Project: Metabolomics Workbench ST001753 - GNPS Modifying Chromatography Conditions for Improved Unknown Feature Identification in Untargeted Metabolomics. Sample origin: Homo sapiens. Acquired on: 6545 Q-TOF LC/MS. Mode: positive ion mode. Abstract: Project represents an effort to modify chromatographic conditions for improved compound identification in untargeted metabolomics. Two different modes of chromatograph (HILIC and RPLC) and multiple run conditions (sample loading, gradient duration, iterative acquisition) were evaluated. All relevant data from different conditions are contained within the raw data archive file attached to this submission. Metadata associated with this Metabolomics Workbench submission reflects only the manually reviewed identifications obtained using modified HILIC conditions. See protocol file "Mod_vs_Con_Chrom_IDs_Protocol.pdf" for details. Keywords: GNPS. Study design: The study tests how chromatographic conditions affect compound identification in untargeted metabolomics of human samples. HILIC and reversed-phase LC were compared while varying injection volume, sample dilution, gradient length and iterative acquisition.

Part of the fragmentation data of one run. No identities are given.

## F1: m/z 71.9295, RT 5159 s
40.1660 / 2
42.0336 / 9
42.3616 / 2
44.0499 / 100
53.9390 / 7
55.9349 / 42
55.9566 / 18
56.0511 / 7
57.0578 / 36
70.0654 / 7
71.9289 / 36

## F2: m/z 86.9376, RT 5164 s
42.9663 / 4
55.9344 / 6
56.9427 / 18
69.9348 / 100
70.9416 / 60

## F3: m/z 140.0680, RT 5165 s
51.9403 / 10
53.0008 / 2
54.9469 / 100
65.9426 / 24
68.9413 / 6
83.9299 / 66
95.9728 / 12
96.0761 / 27
97.9696 / 17
121.9534 / 10

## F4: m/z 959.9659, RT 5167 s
353.1624 / 4
909.9671 / 25
959.9595 / 100

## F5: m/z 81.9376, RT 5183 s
41.0385 / 34
49.9884 / 52
53.9397 / 29
67.0420 / 100
80.0580 / 10

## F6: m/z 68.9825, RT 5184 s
40.4958 / 95
40.5245 / 4
42.0339 / 53
49.9882 / 100
50.0135 / 4

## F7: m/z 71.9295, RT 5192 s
42.0110 / 8
42.0344 / 59
42.1233 / 3
44.0501 / 100
53.9393 / 6
55.0578 / 3
55.9352 / 67
55.9562 / 21
56.0504 / 34
57.0567 / 28
70.0654 / 3
71.9301 / 98

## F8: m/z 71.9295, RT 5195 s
42.0341 / 87
42.0600 / 2
44.0495 / 84
44.1744 / 4
55.0544 / 21
55.9342 / 100
56.2596 / 3
57.0573 / 32
70.0660 / 16
71.9299 / 72

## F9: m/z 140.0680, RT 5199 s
53.0001 / 14
54.9474 / 100
56.9417 / 4
57.9349 / 23
66.9379 / 9
68.9629 / 9
80.9451 / 27
83.9298 / 46
94.9428 / 8
95.9376 / 7
95.9732 / 44
98.9615 / 7
122.9461 / 7
140.0668 / 12

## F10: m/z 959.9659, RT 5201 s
159.1403 / 24
806.6390 / 89
959.9765 / 100

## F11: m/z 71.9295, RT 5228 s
42.0348 / 36
42.0960 / 2
42.2722 / 4
44.0501 / 100
44.2396 / 7
55.0538 / 9
55.9344 / 89
55.9565 / 13
56.0490 / 11
56.1037 / 3
56.2048 / 2
70.0649 / 23
71.9289 / 79

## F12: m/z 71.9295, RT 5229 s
42.0349 / 56
43.1331 / 7
44.0496 / 80
55.9348 / 56
56.0485 / 11
57.0577 / 91
57.0896 / 3
57.3143 / 4
70.2379 / 3
71.9298 / 100

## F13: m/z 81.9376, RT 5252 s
40.9881 / 64
55.9358 / 100
67.0402 / 3

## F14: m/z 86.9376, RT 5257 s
44.0495 / 4
53.9400 / 12
56.0509 / 5
56.9420 / 7
57.0574 / 5
69.9338 / 100
70.9413 / 49

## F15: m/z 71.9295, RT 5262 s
40.3991 / 5
42.0344 / 39
43.9528 / 2
44.0500 / 38
55.0547 / 23
55.9348 / 56
55.9580 / 27
56.0491 / 30
57.0576 / 31
71.9291 / 100

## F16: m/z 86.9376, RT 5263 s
43.0186 / 16
43.0330 / 2
53.9389 / 25
56.9428 / 18
69.9345 / 100
69.9621 / 4
70.9417 / 55

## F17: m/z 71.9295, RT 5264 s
42.0339 / 42
44.0498 / 100
55.0536 / 23
55.9341 / 16
56.0488 / 3
57.0569 / 49
71.9303 / 53

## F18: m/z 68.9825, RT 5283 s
40.4939 / 34
40.9894 / 70
42.0338 / 100
42.0735 / 5

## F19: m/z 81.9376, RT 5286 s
40.9873 / 21
41.0382 / 52
41.0622 / 10
55.9330 / 100
67.0401 / 31

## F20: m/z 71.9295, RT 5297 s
40.1736 / 2
42.0342 / 93
42.2338 / 4
42.3107 / 3
42.3537 / 3
44.0490 / 57
55.0542 / 7
55.3908 / 3
55.9351 / 56
55.9592 / 18
56.0503 / 57
57.0591 / 21
70.0640 / 21
71.9286 / 100

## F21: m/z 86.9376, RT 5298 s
41.0378 / 43
42.9669 / 63
45.0315 / 7
53.9403 / 32
54.0619 / 7
55.9349 / 62
56.9435 / 37
56.9611 / 5
69.9342 / 77
70.9423 / 100
71.9003 / 3

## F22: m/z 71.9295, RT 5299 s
40.2689 / 2
40.7487 / 4
42.0341 / 47
44.0502 / 36
55.0536 / 34
55.9347 / 58
55.9575 / 19
56.0492 / 29
57.0571 / 8
58.0643 / 10
70.0643 / 18
71.9294 / 100

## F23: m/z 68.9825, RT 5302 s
40.0179 / 60
40.4941 / 83
40.5152 / 6
40.9866 / 18
42.0339 / 100
65.9643 / 53
65.9879 / 7

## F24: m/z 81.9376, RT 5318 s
49.9870 / 76
55.0544 / 60
55.9350 / 100
55.9689 / 5
81.9346 / 48

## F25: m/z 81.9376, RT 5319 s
49.9456 / 60
55.9353 / 44
79.0533 / 100
79.0832 / 4

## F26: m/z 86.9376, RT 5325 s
42.9654 / 23
53.9396 / 31
56.9432 / 27
69.9337 / 100
70.9407 / 22

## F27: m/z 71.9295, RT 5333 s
42.0347 / 8
44.0498 / 100
55.0537 / 19
55.9346 / 37
55.9570 / 7
56.0504 / 16
56.2441 / 4
57.0577 / 15
71.9300 / 67

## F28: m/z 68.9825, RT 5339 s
42.0338 / 100
42.0554 / 4
49.9851 / 6

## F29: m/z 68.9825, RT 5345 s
40.9866 / 6
41.9885 / 80
42.0342 / 100
42.0574 / 6
49.9886 / 85
50.0210 / 4
53.9400 / 24
65.9640 / 10
68.9842 / 8

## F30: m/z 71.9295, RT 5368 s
40.0751 / 3
40.0900 / 4
42.0340 / 36
42.4489 / 3
44.0498 / 93
55.0551 / 17
55.9351 / 81
55.9575 / 6
56.0493 / 29
56.2388 / 2
57.0572 / 100
70.0641 / 10
71.9300 / 80
